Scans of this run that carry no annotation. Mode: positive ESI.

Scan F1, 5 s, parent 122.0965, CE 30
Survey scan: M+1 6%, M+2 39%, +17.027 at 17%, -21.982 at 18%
pk 122.097 1000

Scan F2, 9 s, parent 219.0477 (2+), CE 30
pk 51.171 29 | pk 53.039 145 | pk 65.772 28 | pk 75.069 25 | pk 76.495 33 | pk 77.039 42 | pk 93.584 30 | pk 95.049 383 | pk 105.045 191 | pk 119.209 33
pk 141.001 820 | pk 163.182 37 | pk 192.237 38 | pk 198.093 31 | pk 219.048 1000 | pk 298.543 31 | pk 436.133 35

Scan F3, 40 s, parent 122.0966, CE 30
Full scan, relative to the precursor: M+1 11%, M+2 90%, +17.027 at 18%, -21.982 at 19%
pk 107.073 9 | pk 122.097 1000

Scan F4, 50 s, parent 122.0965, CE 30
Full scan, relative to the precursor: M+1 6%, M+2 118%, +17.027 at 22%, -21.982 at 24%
pk 81.895 8 | pk 122.097 1000

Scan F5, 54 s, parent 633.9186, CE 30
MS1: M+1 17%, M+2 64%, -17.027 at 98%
pk 57.034 91 | pk 63.000 22 | pk 75.000 458 | pk 76.997 167 | pk 90.995 37 | pk 93.010 1000 | pk 95.007 335 | pk 98.984 437 | pk 202.979 129 | pk 204.976 172
pk 206.974 34 | pk 208.953 111 | pk 210.950 87 | pk 261.002 25 | pk 318.922 47 | pk 320.919 144 | pk 322.918 49 | pk 616.891 43

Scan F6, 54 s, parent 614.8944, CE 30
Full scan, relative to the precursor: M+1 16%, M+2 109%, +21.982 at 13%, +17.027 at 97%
pk 57.034 98 | pk 63.000 22 | pk 75.000 528 | pk 76.997 72 | pk 90.995 32 | pk 93.010 1000 | pk 95.007 133 | pk 98.984 439 | pk 167.003 21 | pk 202.979 105
pk 204.976 65 | pk 208.953 147 | pk 210.950 51 | pk 318.922 52 | pk 320.919 44

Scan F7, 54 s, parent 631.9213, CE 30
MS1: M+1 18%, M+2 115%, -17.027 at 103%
pk 57.034 79 | pk 63.000 21 | pk 75.000 460 | pk 76.997 60 | pk 90.995 35 | pk 93.010 1000 | pk 95.007 146 | pk 98.984 339 | pk 202.979 180 | pk 204.977 108
pk 208.953 136 | pk 210.951 44 | pk 259.006 29 | pk 318.923 104 | pk 320.919 102 | pk 614.891 44

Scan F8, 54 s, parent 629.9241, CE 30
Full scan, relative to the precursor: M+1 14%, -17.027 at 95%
pk 57.034 73 | pk 75.000 408 | pk 93.010 1000 | pk 98.984 281 | pk 202.979 239 | pk 208.953 151 | pk 259.004 22 | pk 294.980 21 | pk 318.923 154

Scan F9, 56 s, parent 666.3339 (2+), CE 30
pk 111.044 51 | pk 155.070 467 | pk 173.081 143 | pk 217.107 233 | pk 261.133 24 | pk 389.180 54 | pk 433.206 51 | pk 605.280 87 | pk 649.306 1000 | pk 666.332 73

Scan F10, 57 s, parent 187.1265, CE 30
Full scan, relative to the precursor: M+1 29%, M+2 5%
pk 55.055 23 | pk 83.086 181 | pk 88.022 1000 | pk 105.048 53 | pk 142.069 52 | pk 170.118 40 | pk 187.127 807

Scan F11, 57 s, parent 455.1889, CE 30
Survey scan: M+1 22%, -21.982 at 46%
pk 455.039 7 | pk 455.068 5 | pk 455.189 1000 | pk 455.308 6 | pk 455.339 8

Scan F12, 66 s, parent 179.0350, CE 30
pk 55.055 106 | pk 56.058 127 | pk 71.990 137 | pk 72.994 52 | pk 114.037 380 | pk 115.041 1000 | pk 119.053 68 | pk 120.056 142 | pk 179.039 53

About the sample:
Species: Arabidopsis thaliana
Acquired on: Thermo Q Exactive HF hybrid Orbitrap
Method: HILIC amide, positive mode
Material: plant tissue
Dataset: Arabidopsis Nit1 knockout metabolomics
